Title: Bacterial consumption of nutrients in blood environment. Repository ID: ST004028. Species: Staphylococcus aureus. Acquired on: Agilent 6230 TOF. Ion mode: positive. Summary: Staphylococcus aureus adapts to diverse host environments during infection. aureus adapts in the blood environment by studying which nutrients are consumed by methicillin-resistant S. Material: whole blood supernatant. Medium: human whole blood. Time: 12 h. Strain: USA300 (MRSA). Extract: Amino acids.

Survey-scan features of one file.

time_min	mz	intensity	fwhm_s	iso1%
5.08	252.113	5.4e4	9	-
5.08	176.092	5.2e4	7	-
5.08	680.490	4.2e4	12	45
5.10	409.188	1.4e5	11	25
5.10	786.601	1.3e5	12	49
5.10	274.277	6.0e4	52	20
5.11	182.083	8.1e5	9	11
5.11	294.160	2.5e5	9	16
5.11	223.110	2.1e5	9	-
5.11	240.126	9.7e4	9	18
5.11	192.088	4.6e4	9	-
5.11	209.103	4.0e4	11	-
5.13	247.148	2.4e6	8	17
5.13	150.060	1.1e6	8	8
5.13	191.087	1.5e5	8	-
5.13	701.561	1.2e5	6	46
5.13	230.117	1.2e5	6	-
5.13	280.144	5.5e4	6	-
5.15	132.103	3.0e6	8	8
5.15	190.146	4.5e5	8	-
5.15	86.096	2.7e5	8	-
5.15	148.063	1.6e5	6	-
5.15	174.131	1.2e5	5	-
5.15	191.145	5.8e4	6	-
5.15	689.213	5.3e4	7	26
5.15	186.224	4.4e4	82	-
5.16	118.086	2.5e6	7	-
5.16	159.114	7.4e5	6	10
5.16	104.070	6.3e5	7	-
5.16	306.196	4.6e5	4	17
5.16	360.207	3.5e5	4	22
5.16	176.130	3.4e5	7	-
5.16	72.081	3.1e5	6	-
5.16	145.098	2.1e5	7	-
5.16	162.111	1.3e5	6	-
5.16	172.111	1.0e5	4	-
5.16	58.065	1.0e5	7	-
5.16	161.096	4.9e4	5	-
5.16	158.095	4.3e4	6	-
5.18	114.066	1.1e6	8	6
5.18	227.128	7.2e5	5	12
5.18	269.129	1.6e5	5	-
5.18	245.139	1.5e5	5	-
5.18	382.189	1.1e5	4	-
5.18	155.094	7.6e4	6	11
5.18	723.541	6.2e4	8	41
5.18	285.105	6.0e4	5	-
5.18	90.055	5.0e4	7	-
5.18	259.157	4.1e4	5	-
5.20	60.056	6.3e5	6	-
5.20	267.124	3.7e4	4	-
5.21	136.049	1.2e6	6	6
5.21	249.111	1.0e6	4	11
5.21	177.077	5.3e5	6	9
5.21	152.023	1.6e5	6	-
5.21	243.218	1.2e5	5	17
5.21	317.099	1.1e5	4	-
5.21	154.060	6.9e4	6	-
5.21	289.052	5.2e4	5	-
5.23	130.098	1.7e5	7	-
5.23	243.159	1.6e5	5	16
5.23	165.140	9.0e4	4	-
5.23	199.126	4.8e4	5	-
5.23	204.039	4.3e4	4	-
5.23	272.027	4.2e4	4	-
5.23	214.135	4.0e4	5	-
5.25	187.158	1.2e6	5	11
5.25	132.138	2.6e5	5	10
5.25	218.082	5.5e4	5	-
5.26	74.097	9.2e6	7	5
5.26	115.123	5.4e5	9	8
5.26	150.129	2.2e5	5	-
5.30	102.128	2.3e5	29	8
5.31	122.092	7.7e5	5	8
5.40	146.071	2.0e5	225	8
5.40	430.918	8.4e4	93	-
5.41	566.892	6.0e4	90	-
5.41	906.825	4.0e4	83	19
5.45	173.074	5.0e4	10	8
5.50	634.878	5.5e4	88	-
5.50	702.865	5.5e4	88	-
5.50	770.852	5.0e4	87	14
5.51	498.905	7.1e4	91	9
5.51	974.812	3.7e4	81	-
5.53	173.032	1.7e5	201	-
5.53	838.838	5.0e4	84	17
5.55	199.993	7.2e4	139	-
5.65	294.943	1.0e5	105	-
5.66	546.356	2.3e5	14	30
5.66	614.343	6.7e4	13	30
5.66	566.325	5.2e4	12	35
5.75	544.340	1.4e5	14	30
5.75	612.327	4.0e4	13	32
5.86	542.325	1.6e5	15	30
5.86	362.930	1.0e5	96	-
5.86	610.312	4.8e4	15	31
5.90	226.954	2.1e5	113	4
5.91	104.107	4.8e6	55	-
5.91	518.326	7.6e5	15	27
5.91	586.312	2.1e5	14	29
5.91	654.299	7.5e4	14	29
5.91	496.343	6.6e4	15	27
5.91	722.285	3.8e4	14	31
6.05	546.356	2.4e5	13	30
6.05	614.343	6.6e4	13	31
6.06	566.325	5.3e4	12	30
6.10	60.071	4.6e4	35	-
6.13	544.340	1.6e5	12	29
6.13	612.327	4.5e4	12	34
6.18	173.073	5.2e4	11	-
6.23	158.966	1.3e5	159	-
6.25	610.312	5.3e4	13	32
6.26	542.325	1.9e5	12	29
6.33	518.326	8.3e5	13	27
6.33	105.108	3.8e5	59	6
6.33	586.312	2.3e5	13	28
6.33	654.299	8.2e4	13	30
6.33	496.343	7.7e4	13	27
6.33	722.286	4.2e4	13	29
6.38	60.074	4.9e4	15	-
6.43	149.020	1.1e5	210	-
6.46	90.977	3.4e5	207	-
6.51	60.069	3.9e4	38	-
6.51	207.064	3.7e4	203	-
6.53	132.004	2.4e5	209	-
6.53	190.048	1.6e5	206	-
6.58	701.496	7.7e5	16	41
6.58	769.482	8.2e4	16	45
6.58	173.076	5.9e4	147	-
6.66	132.076	5.3e4	29	-
7.01	701.496	8.3e5	14	41
7.01	769.482	8.8e4	14	46
7.03	717.469	1.5e5	14	43
7.56	174.941	5.8e4	136	-
7.58	310.918	3.7e4	132	-
7.66	242.930	6.7e4	136	-
7.86	162.111	4.2e4	63	-
8.06	156.046	5.6e4	22	20
8.09	141.117	8.4e4	126	-
8.41	147.981	9.9e4	185	-
8.46	106.953	1.5e5	175	-
8.46	553.373	7.1e4	97	-
8.48	82.034	5.1e4	226	-
8.53	164.996	5.2e4	175	-
8.56	242.933	4.9e4	12	-
8.61	189.059	4.4e4	12	-
8.79	176.015	5.6e4	13	10
8.83	371.250	1.0e5	15	22
8.83	391.215	3.9e4	14	27
8.84	156.047	8.7e4	16	-
8.88	475.332	7.3e4	13	53
8.88	118.094	4.4e4	37	-
8.89	927.661	6.2e4	13	60
8.91	483.320	2.1e5	14	59
8.93	484.311	6.0e4	11	-
9.01	255.172	1.3e5	86	-
9.06	254.169	7.9e5	88	-
9.06	229.161	6.1e4	53	-
9.18	274.883	3.7e4	54	-
9.21	122.930	2.4e5	53	-
9.23	190.919	5.5e4	66	-
9.24	124.928	3.8e4	51	-
9.28	491.309	3.6e5	14	57
9.28	533.291	5.9e4	16	58
9.28	525.302	4.5e4	17	61
9.29	943.634	1.2e5	13	58
9.29	206.895	3.9e4	45	-
9.31	106.946	1.1e5	18	-
9.31	124.919	3.9e4	18	-
9.31	353.222	3.8e4	18	-
9.31	274.872	3.7e4	18	-
9.36	122.920	2.4e5	18	-
9.36	141.110	6.3e4	18	-
9.38	399.128	1.2e5	238	-
9.38	80.996	8.8e4	129	-
9.38	162.118	8.0e4	23	-
9.39	200.077	3.7e4	21	14
9.41	97.001	2.2e6	18	3
9.41	130.155	1.3e6	18	-
9.41	121.011	3.9e5	18	-
9.41	155.044	1.9e5	18	13
9.41	162.109	7.6e4	18	-
9.41	140.027	4.5e4	18	-
9.41	200.066	3.7e4	18	12
9.44	79.993	3.2e6	168	-
9.44	81.991	2.5e5	131	-
9.44	189.057	4.9e4	153	-
9.46	79.986	3.3e6	18	-
9.46	81.984	2.5e5	18	-
9.46	189.050	5.1e4	18	-
9.46	171.183	3.9e4	18	-
9.48	235.129	5.7e4	31	14
9.49	97.008	2.2e6	173	4
9.49	139.041	3.8e4	55	-
9.51	254.160	6.8e5	18	-
9.51	80.988	8.7e4	18	-
9.51	235.118	5.6e4	18	-
9.51	139.031	3.8e4	18	-
9.51	102.085	3.8e4	18	-
9.54	273.085	1.6e5	28	-
9.59	138.036	5.8e5	164	-
9.63	155.052	1.8e5	164	-
9.64	121.019	3.9e5	162	-
9.66	140.035	4.4e4	159	-
9.98	241.037	1.9e5	16	10
10.09	106.955	7.3e4	15	-
10.11	207.211	3.9e4	30	-
10.14	104.112	1.6e7	15	-
10.14	121.055	5.2e5	15	-
10.14	207.215	4.1e4	15	-
10.14	171.192	4.0e4	15	13
10.19	105.115	1.2e6	15	-
10.19	254.170	2.4e5	15	15
10.19	140.081	4.7e4	15	-
10.24	130.165	1.2e6	15	-
10.24	139.079	6.3e5	15	-
10.24	163.091	2.8e5	15	9
10.24	100.086	2.0e5	15	-
10.24	102.096	7.1e4	15	-
10.24	84.085	5.5e4	15	-
10.24	82.037	4.3e4	15	-
10.38	241.036	3.5e5	13	10
10.66	235.125	7.8e4	17	-
10.68	273.081	1.0e5	16	13
10.68	257.106	6.9e4	16	16
10.74	74.099	5.4e6	202	5
10.78	255.057	6.1e4	10	-
10.79	255.053	5.9e4	7	-
10.83	226.162	4.5e4	11	17
10.84	149.131	9.8e4	21	-
10.84	141.112	3.7e4	32	-
11.11	207.210	2.3e5	8	11
11.11	243.188	1.3e5	8	14
11.12	104.109	2.1e7	24	8
11.12	321.204	6.6e4	10	-
11.12	58.067	5.0e4	23	-
11.14	60.080	2.0e5	88	5
11.21	152.120	5.0e4	19	-
11.22	121.120	4.1e4	12	-
11.26	102.128	1.6e5	152	-
11.32	230.191	9.0e5	9	13
11.32	296.072	5.9e4	6	-
11.32	280.099	4.2e4	7	-
11.34	94.067	1.1e5	19	-
11.36	115.125	1.7e5	195	-
11.36	132.142	9.4e4	196	-
11.37	190.049	6.4e4	92	-
11.37	213.129	4.6e4	11	16
11.41	141.115	1.5e5	37	10
11.41	132.005	8.5e4	87	-
11.41	199.114	6.5e4	7	-
11.42	87.092	5.8e4	118	-
11.46	131.118	8.1e4	36	-
11.46	247.166	5.7e4	7	16
11.49	90.978	1.2e5	86	-
11.56	230.191	1.2e6	7	14
11.56	178.126	4.1e4	59	-
11.57	149.021	4.2e4	94	-
11.61	130.162	1.4e6	304	11
11.62	173.033	5.7e4	87	8
11.64	229.157	1.3e5	30	-
11.64	83.061	4.9e4	99	-
11.66	171.190	4.8e4	242	15
11.69	101.074	3.1e5	59	-
11.71	266.163	3.8e4	10	21
11.72	156.079	3.6e5	7	10
11.74	383.153	5.7e4	161	24
11.74	200.179	5.5e4	11	17
11.76	134.119	9.6e4	101	-
11.77	197.118	5.3e4	117	-
11.79	194.121	5.0e4	56	20
11.84	133.099	1.2e6	7	-
11.84	116.072	1.4e5	7	-
11.84	134.113	1.1e5	4	-
11.84	70.066	5.6e4	7	-
11.87	94.066	1.5e5	12	-
11.87	191.080	6.2e4	13	-
11.89	309.170	6.5e4	19	-
11.92	175.121	3.2e5	7	9
11.94	149.130	2.3e5	54	13
11.96	143.120	4.6e4	73	-
11.97	147.115	8.1e6	13	8
11.97	84.081	4.3e5	16	7
11.97	130.087	4.1e5	13	-
11.97	189.138	3.2e5	15	10
11.97	527.256	1.0e5	12	26
11.97	169.095	9.3e4	13	-
11.97	315.204	9.0e4	6	17
11.97	359.169	6.9e4	13	20
11.97	131.112	5.8e4	19	-
11.97	121.119	5.2e4	21	-
11.97	337.187	5.1e4	12	28
11.97	695.341	5.1e4	12	-
11.97	516.260	4.2e4	11	41
11.99	170.095	3.8e5	6	10
11.99	192.078	5.6e4	6	-
12.01	189.137	3.1e5	13	10
12.01	129.103	6.3e4	50	-
12.01	121.117	5.6e4	45	-
12.02	161.131	1.5e5	6	-
12.04	203.153	3.0e5	4	11
12.04	200.179	6.1e4	9	14
12.11	110.021	1.1e5	12	-
12.11	89.508	6.0e4	12	-
12.12	228.107	4.0e4	5	-
12.21	214.095	5.6e4	42	-
12.26	122.548	7.6e4	54	-
12.27	231.109	7.6e4	42	27
12.27	184.550	5.8e4	32	23
12.27	227.090	5.0e4	29	-
12.27	193.059	4.4e4	28	-
12.29	243.105	1.8e5	43	-
12.29	226.094	1.3e5	42	-
12.29	112.061	1.1e5	32	-
12.29	127.030	9.0e4	38	-
12.29	245.118	7.9e4	37	27
12.29	315.028	6.6e4	32	-
12.29	187.074	5.5e4	41	-
12.29	135.015	4.2e4	31	-
12.31	185.068	2.8e5	42	-
12.31	168.053	9.6e4	41	-
12.31	228.102	5.2e4	15	-
12.32	176.042	4.2e4	32	-
12.34	179.095	4.2e4	71	-
12.39	172.028	5.4e4	31	-
12.41	331.006	1.0e5	32	14
12.41	313.991	5.4e4	32	-
12.41	61.008	5.1e4	60	-
12.41	272.965	4.5e4	31	-
12.42	230.074	1.2e5	37	-
12.42	192.540	8.1e4	31	-
12.42	208.044	7.5e4	33	-
12.42	221.561	4.5e4	30	-
12.44	201.047	9.2e5	37	10
12.44	242.074	8.4e5	37	-
12.44	143.003	6.0e5	37	5
12.44	225.058	3.5e5	37	-
12.44	184.031	3.3e5	36	-
12.44	84.960	1.5e5	37	-
12.44	244.095	1.2e5	35	-
12.44	125.987	6.5e4	36	-
12.44	167.015	6.2e4	36	-
12.44	203.059	3.7e4	38	-
12.44	317.131	3.7e4	47	20
12.46	213.056	8.1e4	33	-
12.47	228.097	4.8e4	25	-
12.71	161.130	3.7e4	12	-
12.76	112.086	3.3e5	9	-
12.76	89.105	4.6e4	11	-
12.82	133.584	3.7e4	8	-
12.86	311.024	9.1e4	35	12
12.86	252.983	4.7e4	34	-
12.87	309.028	7.6e4	33	-
12.87	352.051	4.5e4	35	17
12.89	103.123	1.3e5	13	-
12.89	294.009	5.0e4	34	-
12.89	245.119	4.5e4	81	29
12.91	188.178	5.8e5	11	-
12.91	292.012	5.5e4	32	-
12.91	369.066	3.7e4	39	-
12.92	250.986	4.8e4	32	-
12.94	208.061	5.3e4	14	-
12.97	167.070	4.8e4	97	-
13.01	158.005	4.3e4	50	-
13.04	72.081	1.1e5	23	-
13.04	221.116	4.8e4	205	-
13.06	207.066	4.3e5	97	-
13.06	179.071	3.7e5	106	-
13.06	195.066	1.3e5	87	-
13.06	149.020	1.3e5	195	-
13.07	199.031	6.6e4	57	-
13.07	141.105	6.1e4	24	-
13.07	241.110	5.3e4	168	-
13.17	146.166	6.1e5	9	10
13.22	287.248	6.0e5	13	17
13.22	160.181	1.7e5	10	10
13.24	144.126	6.3e4	13	-
13.32	133.133	4.0e5	22	-
13.36	245.236	4.2e4	12	18
13.37	296.309	6.5e4	11	22
13.37	148.657	3.9e4	12	-
13.46	203.225	1.1e5	11	12
14.36	269.112	4.1e4	12	-
15.19	269.111	4.1e4	12	-
15.75	127.032	4.2e4	36	-
15.75	231.108	3.7e4	517	-
15.89	241.103	3.8e4	25	-
16.72	269.107	6.4e4	257	-
17.52	179.075	1.4e5	15	-
17.99	269.113	4.9e4	18	-
18.50	213.057	4.0e4	117	-
18.74	269.114	5.9e4	33	-
19.38	269.115	4.8e4	12	25
20.52	269.116	4.5e4	12	-
21.60	269.115	5.0e4	21	-
21.65	179.077	1.2e5	21	-
22.02	269.116	5.2e4	21	-
22.53	295.157	4.1e4	30	-
22.58	179.077	1.1e5	21	-
23.73	269.115	5.4e4	16	-
